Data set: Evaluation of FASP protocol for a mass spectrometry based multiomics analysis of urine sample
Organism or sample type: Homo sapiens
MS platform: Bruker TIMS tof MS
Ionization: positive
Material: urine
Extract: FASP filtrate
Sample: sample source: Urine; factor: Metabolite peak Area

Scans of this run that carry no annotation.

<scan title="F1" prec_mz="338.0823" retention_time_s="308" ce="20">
<mzs>162.053 144.042 150.054 163.056 116.048 145.047 338.086 120.078 122.059 173.129 151.057 108.043 166.085 116.068 44.049 213.625 149.071 41.038 208.041 114.088 114.097 95.047 179.079 211.048 43.017 143.036 72.043 132.119</mzs>
<intensities>1.00 0.63 0.29 0.17 0.08 0.08 0.06 0.05 0.05 0.05 0.05 0.04 0.04 0.03 0.03 0.03 0.03 0.03 0.03 0.03 0.03 0.03 0.03 0.03 0.03 0.03 0.02 0.02</intensities>
</scan>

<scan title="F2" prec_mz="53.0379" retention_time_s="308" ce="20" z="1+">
<mzs>42.009 53.039</mzs>
<intensities>1.00 0.52</intensities>
</scan>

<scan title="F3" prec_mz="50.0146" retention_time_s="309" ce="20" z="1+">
<mzs>50.015 40.527</mzs>
<intensities>1.00 0.01</intensities>
</scan>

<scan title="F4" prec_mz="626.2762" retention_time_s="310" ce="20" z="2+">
<mzs>626.276 70.063 151.060 554.252 411.046 166.069 298.112 628.278 590.753 58.065 869.368 383.193 564.543 617.274 334.155 136.060 400.072 555.746 255.092 173.087 286.631 553.248 384.191 601.256 437.220 131.079 142.048 152.054</mzs>
<intensities>1.00 0.20 0.19 0.18 0.14 0.13 0.13 0.13 0.12 0.12 0.12 0.11 0.11 0.10 0.10 0.10 0.10 0.10 0.09 0.09 0.09 0.09 0.09 0.09 0.09 0.08 0.08 0.08</intensities>
</scan>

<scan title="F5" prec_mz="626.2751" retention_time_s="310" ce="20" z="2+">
<mzs>626.276 151.060 181.063 86.060 173.088 617.766 312.115 70.064 126.971 627.786 183.110 171.072 470.054 1035.658 201.123 869.364 425.173 155.118 536.198 468.161 554.764 296.125 699.298 966.407 217.078 329.150 435.680 152.051</mzs>
<intensities>1.00 0.19 0.17 0.17 0.17 0.14 0.12 0.12 0.12 0.11 0.10 0.10 0.10 0.10 0.10 0.10 0.09 0.09 0.09 0.08 0.08 0.08 0.08 0.08 0.08 0.08 0.08 0.08</intensities>
</scan>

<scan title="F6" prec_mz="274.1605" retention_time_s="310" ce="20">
<mzs>43.017 60.079 41.038 85.027 274.161 55.017 113.061 43.057 212.116 112.888 44.048 105.052 56.011 258.105 127.037 194.082 81.032 255.127 230.173 169.068 44.979 58.064 84.080 123.079 245.189 215.090 187.111 223.011</mzs>
<intensities>1.00 0.43 0.34 0.29 0.24 0.18 0.17 0.16 0.16 0.16 0.15 0.15 0.14 0.14 0.14 0.13 0.13 0.13 0.12 0.12 0.11 0.11 0.11 0.11 0.11 0.11 0.10 0.10</intensities>
</scan>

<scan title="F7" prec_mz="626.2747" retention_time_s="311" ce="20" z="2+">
<mzs>626.274 151.059 70.064 437.172 627.778 483.707 699.300 671.297 869.367 286.136 116.069 560.238 44.055 166.070 275.797 180.007 340.205 601.269 591.258 203.103 336.072 425.173 269.057 313.658 628.279 298.101 195.062 312.060</mzs>
<intensities>1.00 0.16 0.16 0.13 0.13 0.12 0.12 0.11 0.11 0.10 0.08 0.08 0.07 0.07 0.07 0.07 0.07 0.07 0.06 0.06 0.06 0.06 0.06 0.06 0.06 0.06 0.05 0.05</intensities>
</scan>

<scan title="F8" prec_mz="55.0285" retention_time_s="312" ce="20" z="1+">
<mzs>55.029 53.292</mzs>
<intensities>1.00 0.10</intensities>
</scan>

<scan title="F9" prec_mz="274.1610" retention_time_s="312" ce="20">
<mzs>274.159 56.048 60.082 113.057 43.017 84.043 130.048 215.090 58.039 45.033 231.041 187.106 121.074 178.093 61.084 258.073 61.010 166.087 53.038 71.049 70.064 144.009 55.934 42.033 147.024 248.143 144.102 85.030</mzs>
<intensities>1.00 0.84 0.69 0.64 0.63 0.40 0.36 0.34 0.33 0.32 0.31 0.30 0.29 0.26 0.25 0.24 0.23 0.22 0.22 0.20 0.20 0.19 0.19 0.18 0.17 0.17 0.17 0.16</intensities>
</scan>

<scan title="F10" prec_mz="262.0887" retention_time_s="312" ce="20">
<mzs>55.017 56.049 98.059 56.020 172.040 144.065 138.054 116.069 162.073 132.065 202.083 70.063 180.065 67.052 73.027 43.018 58.995 147.079 55.053 67.036 198.073 88.038 70.028 205.052 60.044 65.963 139.630 123.005</mzs>
<intensities>1.00 0.35 0.35 0.23 0.21 0.20 0.18 0.17 0.16 0.15 0.14 0.14 0.14 0.14 0.14 0.13 0.12 0.12 0.12 0.11 0.11 0.11 0.11 0.11 0.11 0.11 0.11 0.10</intensities>
</scan>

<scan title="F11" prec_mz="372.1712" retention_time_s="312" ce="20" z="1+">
<mzs>196.142 112.085 95.059 178.132 197.146 57.069 45.033 96.062 179.135 189.120 57.032 238.157 372.171 46.074 53.002 73.027 113.020 312.127 330.039 196.094 212.100 137.077 71.012 110.033 274.100 43.017 113.089 209.103</mzs>
<intensities>1.00 0.22 0.15 0.12 0.10 0.04 0.03 0.02 0.02 0.02 0.02 0.02 0.01 0.01 0.01 0.01 0.01 0.01 0.01 0.01 0.01 0.01 0.01 0.01 0.01 0.01 0.01 0.01</intensities>
</scan>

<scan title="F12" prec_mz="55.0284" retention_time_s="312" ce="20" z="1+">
<mzs>55.029 53.341</mzs>
<intensities>1.00 0.07</intensities>
</scan>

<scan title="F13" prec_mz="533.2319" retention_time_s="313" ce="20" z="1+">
<mzs>533.231 70.064 146.025 146.058 288.101 169.060 151.059 267.076 139.049 148.038 167.055 402.141 153.038 192.052 315.088 45.044 60.055 168.075 191.048 185.067 252.130 488.224 100.019 412.210 419.145 436.180 192.085 280.121</mzs>
<intensities>1.00 0.52 0.20 0.17 0.14 0.14 0.14 0.13 0.13 0.13 0.12 0.10 0.09 0.09 0.09 0.08 0.08 0.08 0.08 0.08 0.08 0.08 0.07 0.07 0.07 0.07 0.07 0.07</intensities>
</scan>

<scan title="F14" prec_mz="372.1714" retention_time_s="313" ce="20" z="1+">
<mzs>196.142 112.085 95.059 197.145 178.132 372.174 247.202 133.073 307.091 180.138 123.005 195.117 81.032 127.036 232.101 198.146 64.078 289.058 138.034 143.047 199.107</mzs>
<intensities>1.00 0.14 0.13 0.09 0.07 0.02 0.02 0.01 0.01 0.01 0.01 0.01 0.01 0.01 0.01 0.01 0.01 0.01 0.01 0.01 0.01</intensities>
</scan>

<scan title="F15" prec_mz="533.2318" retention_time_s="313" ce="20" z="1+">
<mzs>533.231 288.097 70.065 166.085 237.122 403.122 288.118 139.049 298.136 191.076 141.102 181.013 436.200 180.014 104.015 146.058 326.122 156.073 214.930 291.098 246.141 428.902 201.031 71.068 216.076 230.113 402.122 174.019</mzs>
<intensities>1.00 0.29 0.24 0.18 0.16 0.13 0.12 0.12 0.12 0.11 0.10 0.10 0.10 0.09 0.09 0.09 0.09 0.08 0.08 0.08 0.08 0.08 0.08 0.07 0.07 0.07 0.07 0.07</intensities>
</scan>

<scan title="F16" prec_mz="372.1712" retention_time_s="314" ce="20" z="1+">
<mzs>196.142 112.085 178.133 197.146 372.171 95.059 198.147 199.085</mzs>
<intensities>1.00 0.19 0.08 0.07 0.04 0.04 0.01 0.01</intensities>
</scan>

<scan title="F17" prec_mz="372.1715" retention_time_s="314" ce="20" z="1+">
<mzs>196.141 112.085 197.145 95.058 178.131 113.087 197.089 372.171</mzs>
<intensities>1.00 0.12 0.10 0.08 0.05 0.02 0.02 0.01</intensities>
</scan>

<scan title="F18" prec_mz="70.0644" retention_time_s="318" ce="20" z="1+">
<mzs>70.067 41.039 53.488</mzs>
<intensities>1.00 0.58 0.15</intensities>
</scan>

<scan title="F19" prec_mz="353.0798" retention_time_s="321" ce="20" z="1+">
<mzs>44.049 123.042 353.078 136.074 223.017 164.069 71.084 179.044 57.041 147.049 274.134 205.079 239.094 175.083 335.125 123.076 178.085 200.035 146.081 153.009 177.049 231.044 57.033 268.134 74.021 127.046 200.022 318.098</mzs>
<intensities>1.00 0.89 0.75 0.74 0.74 0.73 0.69 0.68 0.67 0.62 0.60 0.59 0.58 0.56 0.52 0.50 0.50 0.47 0.45 0.44 0.43 0.43 0.42 0.42 0.42 0.42 0.42 0.42</intensities>
</scan>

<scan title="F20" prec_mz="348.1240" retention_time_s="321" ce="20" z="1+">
<mzs>137.058 138.062 122.034 45.032 85.027 79.054 159.025 43.017 73.027 136.036 291.135 113.022 140.002 141.053 136.061 141.066 91.054 95.011 133.045 287.193 110.033 185.098 283.106 174.108 267.112 156.055 173.126 187.103</mzs>
<intensities>1.00 0.06 0.06 0.03 0.03 0.03 0.02 0.02 0.02 0.02 0.02 0.02 0.02 0.02 0.02 0.02 0.02 0.02 0.02 0.02 0.01 0.01 0.01 0.01 0.01 0.01 0.01 0.01</intensities>
</scan>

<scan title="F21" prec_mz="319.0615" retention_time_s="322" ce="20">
<mzs>143.032 57.033 144.036 211.082 301.117 55.018 159.027 45.034 141.011 131.031 41.039 43.054 97.064 43.019 113.021 302.118 83.057 85.027 125.023 73.027 71.012 83.048 187.143 69.032 69.071 56.050 183.057 120.079</mzs>
<intensities>1.00 0.12 0.08 0.07 0.06 0.06 0.06 0.06 0.06 0.05 0.05 0.04 0.04 0.04 0.04 0.04 0.04 0.04 0.03 0.03 0.03 0.03 0.03 0.03 0.03 0.03 0.02 0.02</intensities>
</scan>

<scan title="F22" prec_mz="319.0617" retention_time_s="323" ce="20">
<mzs>143.032 41.038 45.033 100.076 144.036 60.080 85.028 73.026 301.111 43.018 57.033 69.032 69.070 70.064 113.022 55.018 42.033 144.102 302.124 43.054 83.012 153.052 77.037 115.073 231.133 139.075 58.064 101.083</mzs>
<intensities>1.00 0.09 0.09 0.07 0.06 0.06 0.06 0.05 0.05 0.04 0.04 0.04 0.03 0.03 0.03 0.03 0.02 0.02 0.02 0.02 0.02 0.02 0.02 0.02 0.02 0.02 0.02 0.02</intensities>
</scan>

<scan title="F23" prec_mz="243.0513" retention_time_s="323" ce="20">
<mzs>179.054 180.064 44.049 67.027 42.034 197.065 151.073 94.040 41.027 44.979 84.094 189.053 224.090 56.049 132.042 198.112 73.030 57.037 154.084 180.100 68.050 140.143 148.011 156.100 212.052 179.089 55.019 124.039</mzs>
<intensities>1.00 0.78 0.72 0.48 0.46 0.34 0.32 0.27 0.25 0.25 0.25 0.25 0.24 0.24 0.22 0.22 0.22 0.20 0.19 0.19 0.18 0.18 0.18 0.17 0.17 0.17 0.16 0.15</intensities>
</scan>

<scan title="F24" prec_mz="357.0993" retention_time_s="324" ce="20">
<mzs>181.069 124.048 223.080 42.033 339.091 164.069 180.097 43.017 44.050 182.081 44.072 162.090 183.062 340.098 85.029 182.112 357.102 132.043 140.240 61.027 147.076 143.975 166.058 70.027 84.043 113.021 242.147 175.076</mzs>
<intensities>1.00 0.37 0.37 0.21 0.16 0.16 0.15 0.14 0.14 0.13 0.12 0.10 0.10 0.10 0.10 0.10 0.10 0.09 0.09 0.09 0.09 0.08 0.08 0.08 0.08 0.08 0.08 0.07</intensities>
</scan>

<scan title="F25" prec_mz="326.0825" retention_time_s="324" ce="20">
<mzs>150.053 70.064 133.025 43.018 133.050 57.068 114.066 122.058 55.054 89.057 76.002 117.054 145.050 52.017 151.057 56.048 85.029 69.031 152.056 131.032 61.038 73.028 213.132 165.089 166.079 99.026 69.070 237.031</mzs>
<intensities>1.00 0.27 0.21 0.21 0.20 0.20 0.19 0.18 0.18 0.17 0.14 0.14 0.14 0.14 0.14 0.14 0.13 0.13 0.13 0.12 0.12 0.12 0.12 0.11 0.11 0.11 0.11 0.11</intensities>
</scan>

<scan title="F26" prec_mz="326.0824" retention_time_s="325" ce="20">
<mzs>150.053 122.058 121.027 182.076 61.042 70.062 109.010 117.056 150.088 159.024 194.105 123.042 59.048 110.097 115.642 202.082 310.118 131.030 106.063 236.088 272.169 43.053 266.067 121.062 151.056 172.119 309.143 41.041</mzs>
<intensities>1.00 0.31 0.26 0.21 0.19 0.16 0.15 0.15 0.15 0.14 0.14 0.14 0.13 0.13 0.12 0.12 0.12 0.12 0.12 0.12 0.11 0.11 0.11 0.10 0.10 0.10 0.10 0.10</intensities>
</scan>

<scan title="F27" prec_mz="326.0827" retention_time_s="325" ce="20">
<mzs>150.053 45.033 71.009 85.027 151.057 61.083 108.044 61.041 132.042 134.031 187.044 95.047 77.036 201.130 241.062 182.077 146.058 267.129 140.039 151.030 215.079 248.088 281.134 128.045 119.061 248.060 88.039 152.091</mzs>
<intensities>1.00 0.30 0.15 0.14 0.14 0.13 0.11 0.10 0.10 0.10 0.10 0.09 0.09 0.09 0.09 0.09 0.08 0.08 0.08 0.08 0.08 0.08 0.08 0.08 0.08 0.08 0.08 0.08</intensities>
</scan>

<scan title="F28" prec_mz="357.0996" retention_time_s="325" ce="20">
<mzs>181.069 223.080 164.105 42.033 44.049 247.079 182.114 228.131 182.080 183.111 119.048 339.090 70.063 124.058 180.098 141.019 140.031 67.053 124.048 136.074 162.055 46.066 110.998 160.094 278.120 86.094 72.698 129.062</mzs>
<intensities>1.00 0.49 0.28 0.22 0.20 0.19 0.18 0.18 0.17 0.17 0.16 0.15 0.15 0.14 0.14 0.14 0.13 0.13 0.13 0.13 0.12 0.11 0.11 0.11 0.10 0.09 0.09 0.09</intensities>
</scan>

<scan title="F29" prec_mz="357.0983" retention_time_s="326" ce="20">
<mzs>181.070 42.033 124.048 182.072 223.079 200.068 183.110 180.086 339.088 164.106 191.079 164.067 229.118 140.078 269.627 180.100 181.089 135.009 122.057 61.028 136.036 141.069 55.028 312.154 43.054 45.033 54.651 117.069</mzs>
<intensities>1.00 0.35 0.25 0.24 0.23 0.21 0.20 0.19 0.16 0.16 0.16 0.15 0.15 0.14 0.14 0.14 0.13 0.13 0.12 0.12 0.11 0.11 0.11 0.11 0.10 0.10 0.10 0.10</intensities>
</scan>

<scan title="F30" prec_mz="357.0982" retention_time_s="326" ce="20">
<mzs>181.069 124.049 164.103 138.063 61.027 42.033 223.080 339.090 200.068 116.069 180.102 182.073 137.081 69.044 243.180 180.086 55.053 152.103 71.029 69.032 41.039 180.075 180.121 163.093 180.061 180.527 261.159 138.124</mzs>
<intensities>1.00 0.42 0.34 0.32 0.31 0.30 0.29 0.28 0.27 0.20 0.20 0.18 0.17 0.15 0.14 0.13 0.12 0.12 0.12 0.11 0.11 0.11 0.11 0.11 0.11 0.11 0.11 0.11</intensities>
</scan>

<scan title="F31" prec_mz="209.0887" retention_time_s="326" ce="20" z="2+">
<mzs>70.064 84.043 62.058 56.048 181.097 209.089 54.040 41.038 91.051 164.103 71.067 82.064 117.000 45.033 44.050 65.038 82.051 91.234 120.078 162.090 51.024 110.072 145.062 150.110 43.019 147.089 56.963 149.105</mzs>
<intensities>1.00 0.61 0.51 0.48 0.47 0.43 0.42 0.41 0.39 0.37 0.34 0.33 0.32 0.30 0.29 0.28 0.28 0.28 0.25 0.25 0.25 0.24 0.22 0.22 0.21 0.21 0.20 0.20</intensities>
</scan>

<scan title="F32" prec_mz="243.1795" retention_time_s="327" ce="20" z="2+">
<mzs>44.049 84.080 102.089 42.033 302.191 62.059 58.063 45.032 41.038 55.054 43.018 186.085 43.053 57.033 46.036 41.047 45.039 85.084 70.064 197.063 84.042 42.041 169.073 179.053 123.110 132.049 156.063 182.123</mzs>
<intensities>1.00 0.43 0.42 0.37 0.28 0.22 0.20 0.20 0.19 0.16 0.15 0.13 0.12 0.12 0.11 0.11 0.11 0.10 0.10 0.10 0.09 0.09 0.09 0.09 0.08 0.08 0.08 0.07</intensities>
</scan>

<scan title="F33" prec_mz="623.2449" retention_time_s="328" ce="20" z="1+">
<mzs>180.085 312.127 181.089 313.129 153.055 159.066 168.076 279.132 231.065 523.715 57.033 318.195 395.124 148.109 279.100 232.067 312.171 184.060 194.026</mzs>
<intensities>1.00 0.26 0.10 0.05 0.02 0.02 0.02 0.02 0.02 0.02 0.02 0.01 0.01 0.01 0.01 0.01 0.01 0.01 0.01</intensities>
</scan>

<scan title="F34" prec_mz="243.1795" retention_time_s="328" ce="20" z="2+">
<mzs>44.049 102.090 62.059 45.033 42.034 123.116 55.054 303.190 43.053 58.065 84.082 45.051 98.093 95.083 43.017 43.048 41.041 57.051 67.052 151.072 81.069 227.090 43.028 136.074 55.029 128.143 131.046 70.063</mzs>
<intensities>1.00 0.93 0.88 0.50 0.46 0.38 0.36 0.26 0.24 0.19 0.19 0.18 0.18 0.17 0.17 0.16 0.16 0.14 0.14 0.14 0.13 0.13 0.12 0.11 0.11 0.11 0.11 0.11</intensities>
</scan>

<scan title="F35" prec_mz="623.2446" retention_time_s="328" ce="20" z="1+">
<mzs>180.086 312.126 181.089 279.130 313.130 231.064 126.090 242.091 145.049 162.073 249.075 180.031 477.189 122.028 135.027 252.116 161.094 248.092 397.070 238.090 273.120 197.016 422.223 173.127 312.149 280.073 197.127</mzs>
<intensities>1.00 0.48 0.14 0.04 0.03 0.03 0.02 0.02 0.02 0.01 0.01 0.01 0.01 0.01 0.01 0.01 0.01 0.01 0.01 0.01 0.01 0.01 0.01 0.01 0.01 0.01 0.01</intensities>
</scan>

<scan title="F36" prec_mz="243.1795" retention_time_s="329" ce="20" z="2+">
<mzs>44.049 41.038 102.090 62.059 45.033 57.069 43.054 81.068 123.115 53.038 86.098 42.033 302.195 124.117 58.064 185.763 243.178 128.106 179.068 45.052 183.725 83.057 55.053 245.265 84.077 43.017 70.064 98.093</mzs>
<intensities>1.00 0.65 0.62 0.50 0.45 0.38 0.30 0.30 0.22 0.21 0.20 0.19 0.19 0.19 0.17 0.17 0.17 0.16 0.15 0.15 0.15 0.14 0.14 0.13 0.12 0.12 0.11 0.10</intensities>
</scan>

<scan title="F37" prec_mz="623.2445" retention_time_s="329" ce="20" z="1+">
<mzs>180.086 312.127 279.128 181.087 180.108 313.130 197.063 133.961 458.034 315.133 132.063 101.060 148.045 317.097 220.096 365.136 203.068 248.091 269.135 414.228 137.031 283.259 254.134 133.065 194.021 213.122 237.125 376.000</mzs>
<intensities>1.00 0.28 0.08 0.06 0.03 0.03 0.03 0.03 0.03 0.02 0.02 0.02 0.02 0.02 0.02 0.02 0.01 0.01 0.01 0.01 0.01 0.01 0.01 0.01 0.01 0.01 0.01 0.01</intensities>
</scan>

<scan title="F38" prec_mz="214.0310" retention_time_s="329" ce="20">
<mzs>139.001 170.077 70.065 51.022 55.055 43.016 140.004 185.102 43.053 96.044 63.263 73.064 43.030 69.993 157.009 168.137 172.081 180.079 140.999 55.018 67.058 166.075 123.043 186.106 53.002 85.825 184.073 155.079</mzs>
<intensities>1.00 0.18 0.12 0.11 0.10 0.10 0.10 0.08 0.07 0.07 0.07 0.06 0.06 0.06 0.06 0.06 0.06 0.05 0.05 0.05 0.05 0.05 0.04 0.04 0.04 0.04 0.04 0.04</intensities>
</scan>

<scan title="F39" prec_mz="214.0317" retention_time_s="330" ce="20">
<mzs>139.001 70.064 170.077 42.033 53.000 55.017 53.038 95.013 43.017 185.100 43.030 44.996 150.018 56.021 143.060 51.024 50.015 70.028 157.079 196.058 42.009 78.298 131.059 168.026 140.003 177.101 117.067</mzs>
<intensities>1.00 0.45 0.24 0.18 0.17 0.13 0.12 0.12 0.11 0.10 0.08 0.07 0.06 0.05 0.05 0.05 0.04 0.04 0.04 0.04 0.04 0.04 0.04 0.04 0.04 0.03 0.02</intensities>
</scan>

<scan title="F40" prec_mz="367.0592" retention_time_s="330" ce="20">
<mzs>190.084 235.077 236.075 192.062 136.060 190.059 191.027 199.014 42.034 95.011 201.108 191.111 70.029 171.062 58.064 137.086 175.055 122.059 263.137 51.022 59.993 56.048 123.078 148.072 199.059 223.103 132.078 174.054</mzs>
<intensities>1.00 0.76 0.62 0.51 0.47 0.45 0.38 0.38 0.35 0.35 0.35 0.34 0.33 0.31 0.31 0.30 0.30 0.28 0.28 0.27 0.27 0.26 0.26 0.26 0.25 0.25 0.24 0.24</intensities>
</scan>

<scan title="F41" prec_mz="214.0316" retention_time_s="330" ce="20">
<mzs>139.001 70.064 43.028 55.017 170.078 81.032 43.017 186.104 185.102 95.012 51.022 196.092 112.009 127.084 123.100 42.032 40.026 120.077 44.053 57.985 93.069 109.063 43.038 74.029 140.007 97.038 53.038 98.067</mzs>
<intensities>1.00 0.31 0.16 0.15 0.13 0.13 0.12 0.11 0.07 0.07 0.07 0.06 0.05 0.05 0.05 0.05 0.05 0.05 0.04 0.04 0.04 0.04 0.04 0.04 0.04 0.04 0.04 0.04</intensities>
</scan>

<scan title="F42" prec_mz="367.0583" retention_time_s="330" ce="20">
<mzs>190.084 136.059 190.059 124.036 236.077 191.079 235.079 146.058 193.071 129.050 150.053 191.114 193.133 199.018 145.062 172.072 193.094 169.068 45.032 166.061 152.032 107.090 114.065 44.048 229.094 102.044 239.968 61.038</mzs>
<intensities>1.00 0.94 0.70 0.67 0.62 0.57 0.53 0.52 0.52 0.46 0.43 0.43 0.43 0.43 0.39 0.39 0.36 0.36 0.35 0.35 0.34 0.33 0.32 0.32 0.32 0.31 0.30 0.30</intensities>
</scan>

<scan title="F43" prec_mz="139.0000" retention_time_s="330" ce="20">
<mzs>55.017 50.015 69.043 65.002 53.016 53.001 42.033 43.038 53.038 95.896 95.011 54.028 83.012</mzs>
<intensities>1.00 0.48 0.44 0.43 0.41 0.39 0.38 0.35 0.26 0.25 0.18 0.15 0.12</intensities>
</scan>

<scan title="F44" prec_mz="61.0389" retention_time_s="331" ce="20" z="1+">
<mzs>41.720 41.970 46.392 53.267 58.986</mzs>
<intensities>1.00 1.00 1.00 1.00 1.00</intensities>
</scan>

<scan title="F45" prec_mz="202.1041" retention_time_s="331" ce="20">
<mzs>44.048 55.017 43.016 202.103 73.010 42.046 45.034 59.050 186.089 55.053 47.011 145.074 54.033 117.056 53.001 171.062 41.037 57.069 184.073 158.068 44.979 184.094 72.044 170.057 66.038 56.941 113.040 56.012</mzs>
<intensities>1.00 0.94 0.77 0.65 0.62 0.61 0.60 0.60 0.56 0.48 0.47 0.44 0.44 0.44 0.43 0.40 0.40 0.38 0.38 0.36 0.35 0.35 0.33 0.33 0.30 0.28 0.28 0.27</intensities>
</scan>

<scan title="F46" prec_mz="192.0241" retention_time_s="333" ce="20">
<mzs>123.066 41.038 146.098 147.089 137.014 95.012 132.079 136.074 145.024 84.079 45.540 84.090 119.844 129.845 138.052</mzs>
<intensities>1.00 0.94 0.89 0.83 0.62 0.59 0.54 0.52 0.38 0.34 0.13 0.13 0.13 0.13 0.13</intensities>
</scan>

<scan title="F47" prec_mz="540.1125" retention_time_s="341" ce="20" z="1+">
<mzs>364.084 243.067 161.060 192.075 147.042 193.029 225.058 194.085 181.072 150.011 166.048 365.084 233.053 151.982 210.036 540.115 76.021 130.083 179.013 177.050 179.070 327.071 164.104 129.053 133.064 318.077 165.035 193.083</mzs>
<intensities>1.00 0.42 0.38 0.37 0.29 0.29 0.20 0.19 0.16 0.15 0.15 0.13 0.13 0.12 0.12 0.12 0.11 0.11 0.11 0.11 0.10 0.10 0.09 0.09 0.08 0.08 0.08 0.08</intensities>
</scan>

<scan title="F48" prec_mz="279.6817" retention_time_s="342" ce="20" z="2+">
<mzs>58.064 279.683 206.148 70.063 120.078 306.214 183.147 240.166 60.079 107.048 56.048 130.047 206.650 53.039 44.049 84.079 59.071 42.033 55.016 84.044 152.068 55.053 241.151 71.084 72.084 212.551 153.610 41.038</mzs>
<intensities>1.00 0.57 0.42 0.23 0.18 0.18 0.16 0.14 0.14 0.14 0.12 0.11 0.09 0.09 0.09 0.07 0.07 0.07 0.06 0.06 0.05 0.05 0.05 0.05 0.05 0.04 0.04 0.04</intensities>
</scan>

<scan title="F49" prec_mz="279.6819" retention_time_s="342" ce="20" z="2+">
<mzs>58.064 279.683 206.150 183.147 120.079 306.214 206.651 84.079 60.080 70.064 44.049 183.646 103.053 42.033 67.053 43.016 59.067 57.056 138.087 256.680 147.078 334.209 169.132 107.048 241.170 307.217 261.116 53.037</mzs>
<intensities>1.00 0.97 0.60 0.35 0.25 0.20 0.19 0.17 0.14 0.12 0.12 0.12 0.12 0.09 0.09 0.07 0.07 0.07 0.07 0.07 0.06 0.06 0.06 0.06 0.06 0.06 0.05 0.05</intensities>
</scan>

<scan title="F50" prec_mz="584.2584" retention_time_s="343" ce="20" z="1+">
<mzs>422.207 366.137 144.065 354.185 286.089 169.119 127.038 186.069 365.148 235.056 286.172 84.042 399.082 193.028 444.199 328.067 367.135 278.104 329.090 433.109 121.062 335.167 96.041 151.036 275.056 254.074 409.082 205.825</mzs>
<intensities>1.00 0.92 0.65 0.56 0.51 0.41 0.40 0.40 0.38 0.36 0.33 0.30 0.30 0.29 0.29 0.29 0.29 0.27 0.27 0.27 0.26 0.26 0.26 0.26 0.26 0.25 0.24 0.23</intensities>
</scan>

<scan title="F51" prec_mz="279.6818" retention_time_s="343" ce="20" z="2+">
<mzs>58.064 279.682 70.064 206.148 306.213 183.147 120.079 206.651 60.080 307.216 41.038 84.079 67.053 59.067 256.675 130.061 207.149 44.049 128.105 42.033 130.047 59.073 55.055 138.089 176.071 107.048 161.118 124.074</mzs>
<intensities>1.00 0.76 0.63 0.48 0.43 0.36 0.30 0.28 0.15 0.13 0.13 0.12 0.12 0.11 0.11 0.10 0.10 0.10 0.10 0.10 0.09 0.09 0.08 0.08 0.08 0.07 0.07 0.07</intensities>
</scan>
